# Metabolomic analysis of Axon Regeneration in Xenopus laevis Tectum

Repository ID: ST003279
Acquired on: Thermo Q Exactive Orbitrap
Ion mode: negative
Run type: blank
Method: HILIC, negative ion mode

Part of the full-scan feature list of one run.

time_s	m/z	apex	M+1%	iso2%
795	182.8994	1.6e3	-	-
795	225.8463	1.6e3	-	-
795	174.8642	1.6e3	-	-
795	115.0026	1.6e3	-	-
795	135.0749	1.6e3	-	-
795	215.1380	1.6e3	-	-
795	162.9117	1.5e3	-	-
795	222.8527	1.5e3	-	-
795	398.9513	1.5e3	-	-
795	178.9423	1.5e3	-	-
795	231.8811	1.5e3	-	-
795	417.6443	1.4e3	-	-
795	297.8693	1.4e3	-	-
795	238.8583	1.4e3	-	-
795	409.6565	1.4e3	-	-
795	157.8703	1.4e3	-	-
795	199.7985	1.4e3	-	-
795	247.8904	1.4e3	-	-
795	243.7553	1.4e3	-	-
795	142.9743	1.3e3	-	-
795	227.8325	1.3e3	-	-
795	339.2002	1.3e3	-	-
795	237.8613	1.3e3	-	-
795	188.8609	1.3e3	-	-
795	140.9852	1.3e3	-	-
795	156.8948	1.3e3	-	-
795	276.9921	1.2e3	-	-
795	87.7315	1.2e3	-	-
795	201.1222	1.2e3	-	-
795	422.2304	1.1e3	-	-
795	228.9027	1.1e3	-	-
795	217.8653	1.1e3	-	-
795	239.7603	1.0e3	-	-
795	414.9254	1.0e3	-	-
795	789.5798	1.0e3	-	-
795	277.1308	9.6e2	-	-
795	346.9377	9.5e2	-	-
795	257.9192	9.4e2	-	-
795	208.8450	8.8e2	-	-
795	265.1481	8.5e2	-	-
795	165.8432	8.5e2	-	-
796	91.8758	7.0e2	-	-
798	418.6057	4.1e3	-	-
798	420.6028	2.7e3	-	-
798	242.9434	1.1e3	-	-
799	416.6087	3.4e3	-	-
799	241.7578	1.2e3	-	-
799	168.9887	6.6e2	-	-
801	316.9481	4.2e3	-	-
801	87.7254	9.2e2	-	-
801	87.7241	4.9e2	-	-
803	180.9725	1.8e4	-	-
803	196.8109	1.6e4	-	-
803	248.9606	1.4e4	-	-
803	123.9010	1.3e4	-	-
803	164.8385	8.8e3	-	-
803	140.9118	7.3e3	-	-
803	134.8935	5.9e3	-	-
803	129.9748	4.8e3	-	-
803	471.7099	4.6e3	-	-
803	236.0959	3.9e3	-	-
803	203.9468	3.1e3	-	-
803	104.9527	2.8e3	-	-
803	284.0810	2.4e3	-	-
803	466.9388	1.4e3	-	-
803	278.9504	1.4e3	-	-
803	240.9287	1.2e3	-	-
803	154.8800	1.2e3	-	-
803	87.7279	9.1e2	-	-
803	257.0468	8.2e2	-	-
803	992.3683	6.7e2	-	-
806	447.6727	1.2e3	-	-
806	178.8147	6.9e2	-	-
808	789.5478	1.1e3	-	-
810	92.9268	1.3e4	-	-
810	102.9557	1.2e4	-	-
810	196.8109	1.1e4	-	-
810	94.9239	8.0e3	-	-
810	164.8385	6.6e3	-	-
810	94.9893	3.7e3	-	-
810	70.9448	2.4e3	-	-
810	144.0345	2.1e3	-	-
810	96.9589	1.9e3	-	-
810	75.0075	1.1e3	-	-
810	81.9770	8.3e2	-	-
810	251.1151	8.2e2	-	-
810	326.0581	7.3e2	-	-
810	74.9389	3.8e2	-	-
811	190.8941	4.0e3	-	-
811	182.0219	3.8e3	-	-
811	197.9627	4.7e2	-	-
813	136.8922	5.8e2	-	-
816	221.8522	1.9e4	-	-
816	159.8444	1.4e4	-	-
816	164.8386	9.0e3	-	-
816	196.8110	8.7e3	-	-
816	162.8417	8.0e3	-	-
816	128.9586	6.7e3	-	-
816	197.8027	3.4e3	-	-
816	342.6807	8.7e2	-	-
816	789.5806	6.7e2	-	-
816	87.7332	5.1e2	-	-
818	107.9927	2.6e3	-	-
818	169.8345	1.0e3	-	-
822	164.8385	9.4e3	-	-
822	219.8450	3.6e3	-	-
824	92.9268	9.4e3	-	-
828	128.9586	2.1e4	-	-
828	127.0003	1.9e4	-	-
828	439.6845	1.9e4	-	-
828	381.1605	1.9e4	18	29
828	123.9010	1.8e4	-	-
828	248.9606	1.7e4	-	-
828	223.8493	1.6e4	-	-
828	158.8459	1.5e4	-	-
828	119.0339	1.5e4	-	-
828	92.0058	1.5e4	-	-
828	209.8334	1.5e4	-	-
828	136.8610	1.3e4	-	-
828	163.8385	1.2e4	-	-
828	140.9118	1.2e4	-	-
828	421.2272	1.1e4	-	-
828	135.9700	1.1e4	-	-
828	119.9459	1.0e4	-	-
828	102.9557	1.0e4	-	-
828	200.1189	9.6e3	-	-
828	214.1346	9.4e3	-	-
828	129.9748	9.2e3	-	-
828	182.0220	8.6e3	-	-
828	125.8992	8.6e3	-	-
828	203.7986	8.6e3	-	-
828	257.0530	7.9e3	-	-
828	258.8191	7.7e3	-	-
828	166.8324	7.5e3	-	-
828	177.8441	7.4e3	-	-
828	256.8221	7.4e3	-	-
828	116.0028	7.3e3	-	-
828	253.8270	7.2e3	-	-
828	94.9239	7.1e3	-	-
828	437.6877	7.1e3	-	-
828	125.8981	6.9e3	-	-
828	316.9481	6.7e3	-	-
828	219.0966	6.6e3	-	-
828	155.8733	6.4e3	-	-
828	262.9764	6.3e3	-	-
828	170.9435	6.2e3	-	-
828	138.8592	5.9e3	-	-
828	166.8358	5.7e3	-	-
828	93.0067	5.6e3	-	-
828	173.0844	5.6e3	-	-
828	179.9021	5.6e3	-	-
828	166.8342	5.5e3	-	-
828	150.8858	5.3e3	-	-
828	179.8414	5.3e3	-	-
828	467.7159	5.3e3	-	-
828	280.0702	5.2e3	-	-
828	152.8828	5.2e3	-	-
828	117.9999	5.1e3	-	-
828	187.8605	4.9e3	-	-
828	222.0801	4.8e3	-	-
828	330.9639	4.8e3	-	-
828	261.8135	4.8e3	-	-
828	236.0869	4.7e3	-	-
828	199.0351	4.4e3	-	-
828	174.9554	4.4e3	-	-
828	238.9316	4.4e3	-	-
828	265.8512	4.3e3	-	-
828	70.9448	4.0e3	-	-
828	203.9468	3.9e3	-	-
828	264.9347	3.7e3	-	-
828	196.9466	3.5e3	-	-
828	171.8703	3.4e3	-	-
828	244.9854	3.4e3	-	-
828	278.0732	3.3e3	-	-
828	94.9893	3.2e3	-	-
828	118.9297	3.2e3	-	-
828	150.9407	3.1e3	-	-
828	72.9418	3.0e3	-	-
828	254.9973	2.9e3	-	-
828	325.1846	2.9e3	-	-
828	189.8575	2.8e3	-	-
828	108.9008	2.7e3	-	-
828	332.9222	2.7e3	-	-
828	135.8937	2.5e3	-	-
828	146.0314	2.5e3	-	-
828	232.1091	2.5e3	-	-
828	165.8357	2.4e3	-	-
828	110.8979	2.3e3	-	-
828	231.9211	2.2e3	-	-
828	171.8310	2.2e3	-	-
828	223.7984	2.2e3	-	-
828	281.8638	2.1e3	-	-
828	384.9357	2.1e3	-	-
828	298.0966	2.0e3	-	-
828	192.0509	2.0e3	-	-
828	465.7188	1.9e3	-	-
828	154.8799	1.8e3	-	-
828	306.9194	1.7e3	-	-
828	398.9514	1.6e3	-	-
828	188.8607	1.5e3	-	-
828	191.8581	1.5e3	-	-
828	242.0018	1.5e3	-	-
828	156.8948	1.4e3	-	-
828	152.9377	1.4e3	-	-
828	192.9284	1.4e3	-	-
828	178.8147	1.3e3	-	-
828	87.7313	1.2e3	-	-
828	293.0895	1.0e3	-	-
828	241.7577	9.9e2	-	-
828	409.6565	9.9e2	-	-
828	192.0194	9.4e2	-	-
828	222.8542	9.3e2	-	-
828	91.0100	7.8e2	-	-
831	132.8669	1.5e4	-	-
831	789.5660	9.1e2	-	-
832	87.7229	5.4e2	-	-
834	415.6474	2.0e3	-	-
834	335.7970	7.8e2	-	-
835	136.8621	2.2e4	-	-
835	159.8444	2.0e4	-	-
835	92.9268	1.7e4	-	-
835	128.9586	1.6e4	-	-
835	180.9724	1.5e4	-	-
835	162.8416	1.5e4	-	-
835	164.8387	1.4e4	-	-
835	188.8970	1.4e4	-	-
835	140.9118	1.3e4	-	-
835	123.9010	1.3e4	-	-
835	223.8493	1.0e4	-	-
835	441.6816	1.0e4	-	-
835	209.8334	1.0e4	-	-
835	135.9700	9.1e3	-	-
835	167.8360	8.7e3	-	-
835	439.6845	8.1e3	-	-
835	163.8385	7.7e3	-	-
835	167.9310	7.6e3	-	-
835	136.8906	7.3e3	-	-
835	182.0220	7.1e3	-	-
835	142.9089	6.8e3	-	-
835	166.8342	6.4e3	-	-
835	117.9999	6.2e3	-	-
835	194.9882	5.3e3	-	-
835	107.9927	4.9e3	-	-
835	177.8442	4.9e3	-	-
835	231.9316	4.4e3	-	-
835	256.9943	4.1e3	-	-
835	155.8733	4.1e3	-	-
835	150.8858	3.9e3	-	-
835	70.9448	3.9e3	-	-
835	152.8828	3.7e3	-	-
835	179.8414	3.5e3	-	-
835	170.9435	3.5e3	-	-
835	166.8358	3.5e3	-	-
835	118.9297	3.4e3	-	-
835	179.9021	3.2e3	-	-
835	171.8703	2.9e3	-	-
835	168.8314	2.8e3	-	-
835	238.9316	2.7e3	-	-
835	282.0673	2.7e3	-	-
835	231.0709	2.6e3	-	-
835	146.0314	2.4e3	-	-
835	209.0613	2.3e3	-	-
835	127.8963	2.3e3	-	-
835	110.8979	2.1e3	-	-
835	221.8003	1.9e3	-	-
835	233.9182	1.9e3	-	-
835	96.9209	1.6e3	-	-
835	246.1248	1.5e3	-	-
835	251.1152	1.4e3	-	-
835	210.8420	1.4e3	-	-
835	116.9714	1.2e3	-	-
835	90.9790	1.2e3	-	-
835	211.8305	1.1e3	-	-
835	186.9176	1.1e3	-	-
835	119.9927	9.8e2	-	-
835	142.9742	8.9e2	-	-
835	87.7260	8.8e2	-	-
835	215.8683	8.8e2	-	-
835	226.0486	8.4e2	-	-
835	90.9932	7.7e2	-	-
838	381.1605	1.5e4	20	34
838	94.9239	1.2e4	-	-
838	119.0339	1.2e4	-	-
838	116.9274	1.1e4	-	-
838	248.9606	1.1e4	-	-
838	286.0812	1.1e4	-	-
838	136.8610	1.0e4	-	-
838	148.0065	1.0e4	-	-
838	153.8677	9.3e3	-	-
838	127.0003	9.3e3	-	-
838	119.9459	8.7e3	-	-
838	144.9225	8.5e3	-	-
838	200.1189	8.3e3	-	-
838	186.1031	8.2e3	-	-
838	116.0028	7.9e3	-	-
838	203.7987	6.9e3	-	-
838	169.8328	6.8e3	-	-
838	421.2271	6.5e3	-	-
838	443.6787	5.8e3	-	-
838	155.8648	5.7e3	-	-
838	104.9527	5.6e3	-	-
838	280.0703	5.3e3	-	-
838	129.9748	5.0e3	-	-
838	125.8981	5.0e3	-	-
838	138.8592	4.8e3	-	-
838	258.8192	4.5e3	-	-
838	278.0732	4.4e3	-	-
838	316.9481	4.2e3	-	-
838	173.0844	4.1e3	-	-
838	262.9764	4.1e3	-	-
838	197.0380	4.0e3	-	-
838	146.9651	4.0e3	-	-
838	206.0125	2.9e3	-	-
838	182.9880	2.7e3	-	-
838	184.0190	2.5e3	-	-
838	144.0343	2.5e3	-	-
838	325.1846	2.5e3	-	-
838	115.0026	2.5e3	-	-
838	258.9914	2.4e3	-	-
838	121.9430	2.2e3	-	-
838	172.9406	2.1e3	-	-
838	298.0966	2.0e3	-	-
838	156.0559	1.9e3	-	-
838	158.9383	1.8e3	-	-
838	284.0810	1.6e3	-	-
838	157.8716	1.6e3	-	-
838	240.0644	1.3e3	-	-
838	126.9040	1.3e3	-	-
838	117.9276	1.1e3	-	-
838	198.8709	1.1e3	-	-
838	260.1406	1.1e3	-	-
838	156.8649	9.3e2	-	-
838	239.7604	9.0e2	-	-
838	340.6836	8.6e2	-	-
838	140.9852	8.0e2	-	-
838	156.8859	7.9e2	-	-
838	262.0337	5.1e2	-	-
840	180.9724	2.1e4	-	-
840	102.9556	1.5e4	-	-
840	125.8992	5.6e3	-	-
840	197.8118	4.7e3	-	-
840	108.9008	3.2e3	-	-
840	330.9640	3.0e3	-	-
840	187.8604	2.8e3	-	-
840	172.0911	2.5e3	-	-
840	264.9348	2.4e3	-	-
840	126.9793	2.0e3	-	-
840	105.9593	2.0e3	-	-
840	242.0017	1.9e3	-	-
840	96.9589	1.8e3	-	-
840	179.8397	1.5e3	-	-
840	162.8348	1.3e3	-	-
840	194.0166	1.2e3	-	-
840	145.0497	1.1e3	-	-
840	208.8449	1.1e3	-	-
840	267.9531	1.1e3	-	-
840	172.0920	1.0e3	-	-
840	235.9152	1.0e3	-	-
840	209.0411	9.6e2	-	-
840	171.8598	9.5e2	-	-
840	257.0468	8.3e2	-	-
840	254.9058	8.3e2	-	-
840	228.0643	7.4e2	-	-
840	197.8819	7.2e2	-	-
840	145.9408	6.5e2	-	-
840	152.0015	5.9e2	-	-
840	184.0376	5.3e2	-	-
840	218.9287	4.6e2	-	-
841	87.7308	9.1e2	-	-
843	107.9927	5.6e3	-	-
843	94.9893	3.8e3	-	-
843	88.0028	2.8e3	-	-
843	96.9864	1.7e3	-	-
843	208.9342	1.1e3	-	-
843	87.7258	1.0e3	-	-
843	330.0521	6.8e2	-	-
843	245.9842	4.8e2	-	-
845	136.8907	1.1e4	-	-
845	190.8940	1.1e4	-	-
845	182.0219	8.2e3	-	-
845	166.9148	7.1e3	-	-
845	168.9119	4.3e3	-	-
845	199.0350	4.2e3	-	-
845	135.8938	3.4e3	-	-
845	240.0047	3.1e3	-	-
845	259.0501	2.8e3	-	-
845	171.8313	2.4e3	-	-
845	144.9909	2.2e3	-	-
845	192.8911	2.0e3	-	-
845	215.1380	1.4e3	-	-
845	172.8418	1.3e3	-	-
845	182.9295	1.2e3	-	-
845	328.0552	1.1e3	-	-
845	329.1529	1.1e3	-	-
845	423.2073	1.1e3	-	-
845	154.8679	9.2e2	-	-
845	159.8686	6.7e2	-	-
845	258.9164	6.7e2	-	-
845	236.0807	6.2e2	-	-
846	232.0043	6.7e2	-	-
